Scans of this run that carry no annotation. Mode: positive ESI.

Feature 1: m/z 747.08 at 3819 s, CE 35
584.18 (100), 728.18 (32), 561.05 (14), 585.26 (13), 673.10 (12), 670.59 (11), 710.41 (8), 714.25 (8), 492.95 (8), 644.47 (8), 566.04 (8), 533.59 (7), 606.53 (7), 554.78 (6), 577.37 (6), 703.73 (5), 717.24 (5), 689.15 (5), 574.07 (5), 711.08 (3), 442.04 (3), 733.68 (3), 702.12 (3)

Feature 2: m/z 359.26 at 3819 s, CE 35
341.21 (100), 323.26 (25), 271.10 (7), 313.26 (5), 227.20 (4), 342.21 (4), 257.18 (3), 346.34 (3), 276.14 (2), 186.77 (2), 254.95 (2), 286.05 (2), 324.17 (2)

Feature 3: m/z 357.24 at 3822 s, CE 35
339.18 (100), 321.17 (11), 245.15 (5), 283.04 (3)

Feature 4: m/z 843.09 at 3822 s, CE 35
806.65 (100), 824.88 (55), 513.45 (53), 587.33 (49), 826.24 (48), 711.21 (41), 724.33 (41), 735.29 (30), 540.14 (29), 415.24 (28), 635.38 (24), 681.24 (23), 453.48 (22), 809.21 (18), 791.28 (14)

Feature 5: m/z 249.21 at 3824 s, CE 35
172.93 (100), 114.87 (38), 116.89 (16), 231.08 (15), 174.98 (15), 100.92 (6), 188.90 (5), 193.08 (4), 191.04 (2), 165.10 (2)

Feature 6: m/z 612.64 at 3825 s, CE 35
595.26 (100), 594.24 (96), 591.44 (31), 225.14 (26), 524.32 (25), 533.75 (22), 213.12 (19), 550.63 (19), 484.62 (16), 575.26 (13), 566.34 (12), 263.12 (12), 540.43 (11), 522.35 (11), 356.06 (10), 481.43 (9), 570.94 (8), 568.36 (8), 577.14 (7), 287.21 (6), 338.39 (6), 508.66 (6), 312.66 (5), 449.20 (5), 492.94 (4), 581.11 (3)

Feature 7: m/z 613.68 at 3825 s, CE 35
595.23 (100), 533.28 (25), 593.08 (22), 569.25 (22), 497.53 (22), 479.26 (19), 577.54 (19), 555.56 (18), 582.08 (18), 249.28 (16), 426.12 (15), 363.00 (14), 539.46 (14), 484.28 (14), 525.34 (13), 532.24 (13), 516.55 (12), 176.13 (12), 381.36 (11), 377.30 (11), 397.23 (10), 429.17 (8), 517.20 (6), 482.23 (6), 339.22 (6), 308.92 (5), 567.39 (4), 307.24 (4)

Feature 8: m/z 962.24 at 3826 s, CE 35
927.39 (100), 900.38 (97), 871.11 (45), 714.10 (43), 929.30 (40), 864.74 (30), 799.42 (29), 291.85 (19)

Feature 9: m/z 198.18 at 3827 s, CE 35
82.87 (100), 96.97 (94), 120.99 (69), 106.88 (64), 80.89 (61), 68.93 (57), 94.94 (51), 110.95 (47), 92.94 (45), 114.01 (39), 180.04 (37), 99.95 (29), 163.03 (27), 128.02 (27), 108.91 (21), 78.86 (16), 181.16 (16), 71.92 (16), 125.05 (15), 66.85 (14), 70.88 (14), 85.94 (12), 135.03 (11), 110.10 (11), 156.03 (11), 142.11 (10), 85.20 (10), 156.90 (7)

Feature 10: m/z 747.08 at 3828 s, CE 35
584.49 (100), 585.31 (47), 728.13 (28), 657.21 (23), 400.29 (22), 729.36 (21), 567.19 (21), 615.23 (20), 656.28 (15), 745.09 (14), 702.34 (13), 408.49 (12), 569.24 (12), 456.81 (10), 551.01 (10), 367.16 (10), 646.48 (9), 711.04 (8), 689.18 (8), 546.07 (8), 281.30 (8), 711.80 (8), 703.26 (7), 624.80 (6)

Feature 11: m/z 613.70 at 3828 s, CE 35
595.30 (100), 484.16 (31), 567.24 (27), 407.37 (21), 596.26 (21), 539.30 (19), 239.05 (18), 569.61 (18), 465.34 (15), 358.04 (15), 549.63 (15), 533.32 (14), 557.02 (12), 327.34 (12), 581.67 (11), 588.96 (11), 397.74 (11), 409.46 (10), 571.25 (10), 286.98 (10), 516.04 (9), 541.29 (9), 525.57 (8), 555.51 (8), 391.23 (8), 529.41 (8), 577.19 (7), 410.77 (7)

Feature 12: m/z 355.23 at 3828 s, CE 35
337.17 (100), 313.85 (34), 319.16 (10), 243.30 (4), 266.97 (4), 327.09 (4), 331.19 (3), 297.27 (3), 281.17 (3), 311.00 (3)

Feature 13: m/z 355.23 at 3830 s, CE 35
337.17 (100), 313.91 (24), 267.15 (4), 331.60 (4), 261.16 (4), 309.11 (2), 319.14 (2), 313.24 (2), 327.17 (2)

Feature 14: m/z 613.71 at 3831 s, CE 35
595.41 (100), 596.28 (22), 555.21 (21), 587.11 (16), 581.19 (15), 250.32 (13), 484.56 (13), 491.22 (12), 504.41 (10), 212.21 (10), 368.25 (9), 585.20 (9), 297.18 (9), 537.26 (9), 455.26 (8), 552.86 (8), 452.33 (7), 383.25 (7), 281.36 (7), 567.62 (6), 549.57 (6), 488.96 (6), 522.34 (6), 293.23 (5), 569.16 (5), 533.58 (5), 579.12 (4), 539.40 (4)

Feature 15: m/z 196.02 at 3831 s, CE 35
177.97 (100), 154.92 (99), 138.88 (30), 168.15 (21), 175.35 (20), 153.96 (16), 149.90 (16), 151.96 (12), 184.33 (7), 179.25 (6), 107.96 (6), 110.02 (5), 164.19 (5), 165.44 (5), 119.13 (5), 160.09 (4), 121.98 (4), 80.97 (4), 97.65 (4), 120.06 (3), 120.78 (3), 137.97 (3), 166.43 (3), 148.20 (2), 98.84 (2)

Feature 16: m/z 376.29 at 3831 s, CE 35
358.18 (100), 359.12 (60), 327.12 (50), 313.04 (46), 340.66 (39), 341.37 (31), 317.34 (26), 331.01 (26), 334.91 (19), 106.76 (17), 352.72 (16), 175.06 (16), 210.14 (15), 349.39 (14), 268.20 (14), 322.74 (13), 183.05 (12), 304.76 (12), 231.09 (10), 181.12 (10), 235.00 (10), 364.31 (10), 318.34 (9), 300.73 (9), 199.17 (9), 277.12 (9), 213.90 (9), 272.00 (8)

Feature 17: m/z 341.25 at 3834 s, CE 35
325.22 (100), 307.27 (3)

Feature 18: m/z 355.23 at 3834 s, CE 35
337.17 (100), 314.03 (15), 313.42 (10), 319.21 (6), 243.20 (5), 331.60 (3), 309.07 (2), 327.16 (2), 295.23 (2)

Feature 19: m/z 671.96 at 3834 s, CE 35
653.74 (100), 611.46 (55), 625.44 (52), 492.27 (50), 635.45 (43), 309.11 (42), 640.40 (41), 609.13 (34), 351.33 (32), 327.19 (31), 473.11 (27), 626.73 (24), 491.25 (23), 369.23 (22), 453.40 (22), 467.15 (22), 354.19 (22), 672.32 (21), 288.84 (16), 379.84 (14), 292.22 (13), 463.16 (12), 443.49 (11), 483.39 (11), 641.07 (11), 523.60 (9), 361.38 (9), 621.47 (8)

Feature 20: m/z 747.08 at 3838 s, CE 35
728.77 (100), 584.38 (44), 647.80 (40), 429.47 (23), 655.72 (21), 717.84 (20), 747.10 (20), 360.34 (14), 317.60 (13), 435.04 (11), 687.29 (9), 664.28 (9), 399.16 (7), 689.61 (7), 555.78 (6), 729.59 (6), 695.93 (6), 710.63 (6), 601.28 (5), 690.22 (5)

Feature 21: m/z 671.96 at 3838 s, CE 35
634.33 (100), 509.17 (80), 368.70 (73), 491.17 (71), 653.88 (57), 411.22 (44), 622.13 (38), 626.32 (38), 449.84 (38), 635.49 (37), 654.75 (35), 465.33 (33), 640.05 (31), 492.05 (29), 409.11 (27), 233.04 (25), 319.17 (19), 627.78 (19), 639.26 (18), 423.18 (15), 453.43 (14), 372.17 (13), 399.32 (13), 375.05 (13), 365.13 (12), 608.42 (11), 612.94 (11), 352.45 (11)

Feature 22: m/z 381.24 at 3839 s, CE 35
363.19 (100), 321.08 (15), 293.21 (10), 372.27 (9), 364.24 (8), 209.28 (6), 252.79 (5), 251.11 (5), 335.34 (5), 219.10 (5), 223.04 (4), 193.05 (4), 308.44 (4), 353.43 (4), 297.24 (3), 325.29 (3), 337.79 (3), 345.00 (3), 267.16 (3), 134.98 (3), 143.08 (3), 138.01 (3), 323.37 (3), 275.47 (3), 269.02 (2), 249.14 (2), 270.96 (2)

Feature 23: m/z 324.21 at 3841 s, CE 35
268.12 (100), 212.03 (3)

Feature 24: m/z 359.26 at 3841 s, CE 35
341.21 (100), 323.22 (19), 271.25 (7), 342.57 (5), 251.36 (5), 291.23 (4), 317.98 (3), 247.00 (3), 347.79 (3), 315.57 (3), 313.08 (3), 244.93 (2), 298.42 (2), 134.86 (2), 211.90 (2), 188.17 (2), 132.85 (2), 285.14 (2)

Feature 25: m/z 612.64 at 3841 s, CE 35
595.28 (100), 387.35 (42), 425.20 (41), 449.43 (38), 612.30 (34), 576.97 (29), 301.13 (27), 285.07 (27), 298.66 (26), 410.15 (26), 566.08 (24), 358.02 (22), 433.31 (21), 337.03 (21), 516.30 (19), 555.48 (19), 514.90 (19), 464.06 (16), 427.42 (16), 554.44 (15), 533.21 (14), 531.16 (14), 552.38 (13), 223.15 (13), 262.68 (12), 494.18 (12), 356.04 (12), 299.39 (12)

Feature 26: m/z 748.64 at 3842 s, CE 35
736.36 (100), 730.26 (46), 607.14 (43), 738.73 (40), 739.80 (39), 690.07 (35), 481.14 (34), 641.97 (34), 703.08 (31), 353.31 (29), 652.22 (27), 731.21 (27), 728.48 (19), 602.54 (16), 308.42 (12), 667.78 (11), 430.09 (9)

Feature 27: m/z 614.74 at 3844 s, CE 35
579.10 (100), 584.35 (82), 393.68 (69), 542.89 (57), 519.06 (48), 606.23 (38), 596.95 (37), 596.16 (32), 475.24 (32), 493.07 (31), 407.38 (30), 597.80 (30), 447.95 (29), 188.05 (29), 282.43 (27), 605.58 (26), 507.41 (25), 583.12 (23), 501.06 (20), 479.12 (20), 581.52 (19), 570.50 (19), 514.63 (19), 422.15 (18), 377.27 (18), 555.33 (16), 364.87 (15), 417.19 (15)

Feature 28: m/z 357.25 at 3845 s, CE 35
339.31 (100), 321.19 (13), 315.81 (4), 245.23 (2), 209.02 (2), 297.22 (2), 303.24 (2), 205.28 (2)

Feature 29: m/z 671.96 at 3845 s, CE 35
626.22 (100), 653.47 (60), 473.39 (46), 557.47 (46), 640.88 (43), 215.29 (40), 567.30 (35), 591.23 (33), 461.97 (32), 537.18 (30), 384.57 (30), 571.71 (28), 636.18 (28), 325.13 (25), 639.20 (25), 435.16 (23), 501.09 (22), 551.17 (21), 506.37 (16), 463.49 (15), 651.08 (15), 617.94 (14), 383.29 (13), 311.25 (12), 469.00 (12), 637.94 (12), 424.24 (11), 272.36 (9)

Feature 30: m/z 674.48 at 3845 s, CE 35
641.72 (100), 470.28 (52), 611.10 (50), 656.75 (46), 630.60 (28), 353.23 (24), 642.48 (24), 628.34 (24), 378.53 (19), 354.18 (18), 196.70 (18), 428.32 (18), 497.78 (14), 381.10 (13), 589.10 (12), 581.09 (12), 402.20 (11), 220.12 (10), 341.95 (10), 636.84 (8), 369.44 (8)

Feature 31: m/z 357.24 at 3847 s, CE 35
339.23 (100), 321.20 (8), 245.24 (3), 283.22 (2), 311.33 (2)

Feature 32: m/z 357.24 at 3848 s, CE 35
341.18 (100), 323.29 (10), 265.20 (7), 255.08 (6), 350.07 (6), 251.18 (5), 281.23 (4), 331.26 (4), 328.21 (4), 257.05 (3), 271.15 (3), 213.05 (3), 224.37 (3), 318.15 (3), 237.08 (2), 243.00 (2), 302.82 (2), 312.80 (2), 151.07 (2), 338.97 (2)

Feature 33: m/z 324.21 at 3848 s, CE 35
269.19 (100), 268.24 (28), 307.17 (26), 289.05 (5), 267.05 (4), 247.21 (4), 213.10 (4), 264.92 (3), 212.15 (2)

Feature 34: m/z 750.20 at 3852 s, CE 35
731.88 (100), 703.51 (53), 456.94 (44), 467.95 (41), 416.86 (29), 430.87 (22), 421.33 (19), 729.17 (18), 252.64 (16), 493.37 (15), 616.65 (12), 580.16 (11), 270.04 (10), 717.29 (8)

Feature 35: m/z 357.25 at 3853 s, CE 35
339.19 (100), 321.28 (8), 315.86 (4), 283.10 (3), 263.20 (3), 245.21 (2), 199.17 (2)

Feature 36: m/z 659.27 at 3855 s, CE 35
508.18 (100), 641.06 (79), 627.05 (62), 583.10 (53), 476.15 (44), 615.06 (38), 482.00 (14), 623.15 (10), 609.46 (8), 641.81 (7), 296.88 (5), 605.12 (5), 613.53 (5), 608.74 (4), 339.16 (4), 328.69 (4), 569.25 (3), 555.14 (3), 369.29 (3), 399.28 (3), 351.14 (3), 257.20 (3), 490.63 (2), 623.81 (2), 303.15 (2), 578.88 (2), 526.03 (2)

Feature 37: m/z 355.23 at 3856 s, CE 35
337.16 (100), 313.77 (37), 261.19 (4), 297.21 (4), 319.22 (4), 301.07 (3), 267.06 (3), 295.01 (3), 331.38 (3), 309.03 (2), 211.09 (2), 181.09 (2), 314.39 (2)

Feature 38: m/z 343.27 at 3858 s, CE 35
325.19 (100), 307.15 (4), 247.23 (2)

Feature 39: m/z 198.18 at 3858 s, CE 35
82.82 (100), 96.91 (71), 94.87 (47), 92.81 (42), 106.97 (40), 120.99 (38), 110.92 (36), 99.94 (35), 80.88 (34), 68.96 (31), 114.02 (29), 180.04 (27), 128.04 (25), 85.90 (20), 124.98 (17), 71.86 (17), 78.93 (15), 66.79 (15), 108.99 (12), 70.73 (11), 181.09 (11), 155.92 (10), 110.13 (10), 123.99 (9), 138.84 (9), 142.04 (8), 96.14 (7), 163.19 (7)

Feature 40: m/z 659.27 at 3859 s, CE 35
508.17 (100), 627.14 (97), 641.19 (80), 476.24 (60), 615.24 (57), 482.12 (47), 582.99 (35), 494.18 (14), 526.00 (12), 240.26 (7), 446.06 (7), 479.15 (6), 458.35 (6), 279.95 (4), 499.91 (4), 612.90 (4), 367.03 (4), 425.16 (3), 251.02 (3), 226.10 (3), 622.87 (3), 450.06 (3), 448.09 (3), 459.52 (3), 655.69 (3), 353.07 (2), 365.03 (2), 587.29 (2)

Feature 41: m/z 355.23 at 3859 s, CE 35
337.22 (100), 313.73 (23), 319.22 (9), 297.07 (4), 266.94 (4), 311.32 (4), 238.93 (3), 314.48 (2), 243.36 (2)

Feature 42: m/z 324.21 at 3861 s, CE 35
268.12 (100), 212.02 (3)

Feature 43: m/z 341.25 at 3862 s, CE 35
325.21 (100), 307.27 (4)

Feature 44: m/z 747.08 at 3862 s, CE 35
620.47 (100), 728.36 (84), 729.21 (80), 663.56 (75), 613.82 (72), 689.51 (49), 316.25 (46), 530.54 (39), 659.72 (39), 377.57 (37), 584.35 (35), 505.89 (31), 700.93 (28), 585.50 (23), 322.20 (22), 591.00 (20), 371.35 (20), 601.50 (18), 711.28 (14)

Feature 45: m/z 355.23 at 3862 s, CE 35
337.21 (100), 313.84 (29), 319.22 (5), 296.68 (3), 331.83 (3), 225.07 (2), 267.24 (2)

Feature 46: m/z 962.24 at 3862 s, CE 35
860.52 (100), 832.05 (26), 962.58 (18), 883.58 (16), 865.83 (15), 616.89 (15), 852.81 (12)

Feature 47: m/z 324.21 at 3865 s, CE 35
268.11 (100), 212.06 (3)

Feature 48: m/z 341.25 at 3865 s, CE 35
325.20 (100), 307.24 (3)

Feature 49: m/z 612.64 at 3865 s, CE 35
594.52 (100), 555.42 (73), 533.50 (66), 534.61 (60), 333.79 (52), 480.41 (52), 436.97 (51), 536.91 (47), 448.39 (46), 416.23 (40), 433.06 (40), 583.83 (36), 522.12 (33), 225.29 (33), 505.32 (32), 439.60 (30), 329.48 (29), 419.12 (29), 548.95 (27), 422.34 (27), 577.57 (26), 508.39 (26), 595.22 (24), 484.07 (23), 395.35 (22), 478.84 (17), 524.21 (17), 539.63 (14)

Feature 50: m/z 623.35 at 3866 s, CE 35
443.24 (100), 461.37 (58), 605.25 (18), 551.11 (8), 569.48 (7), 425.04 (6), 587.29 (5), 423.28 (5), 576.92 (5), 351.06 (4), 459.42 (4), 247.14 (4), 387.50 (3), 606.48 (3), 301.19 (3), 579.46 (3), 485.06 (3), 565.20 (3), 525.41 (3), 414.20 (3), 259.31 (2), 564.45 (2), 389.18 (2), 591.18 (2), 534.03 (2), 443.85 (2), 527.05 (2), 503.22 (2)

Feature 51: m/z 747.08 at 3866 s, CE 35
736.34 (100), 499.37 (85), 584.76 (84), 451.25 (82), 649.88 (65), 727.84 (61), 512.46 (60), 585.54 (60), 391.35 (46), 723.49 (45), 272.07 (43), 672.40 (40), 700.23 (40), 590.53 (37), 738.28 (35), 346.19 (34), 543.84 (33), 667.33 (33), 710.14 (32), 317.10 (31), 530.79 (31), 387.14 (31), 210.91 (29), 693.08 (27), 614.53 (23), 439.12 (21), 679.56 (20), 513.48 (17)

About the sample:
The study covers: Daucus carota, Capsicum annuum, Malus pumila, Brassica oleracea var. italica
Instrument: LTQ-FT (Thermo Fisher Scientific)
Sample: tissue: fruit; organism: Cucurbita maxima; isolate: KDRI2022_SE62_KP014
Data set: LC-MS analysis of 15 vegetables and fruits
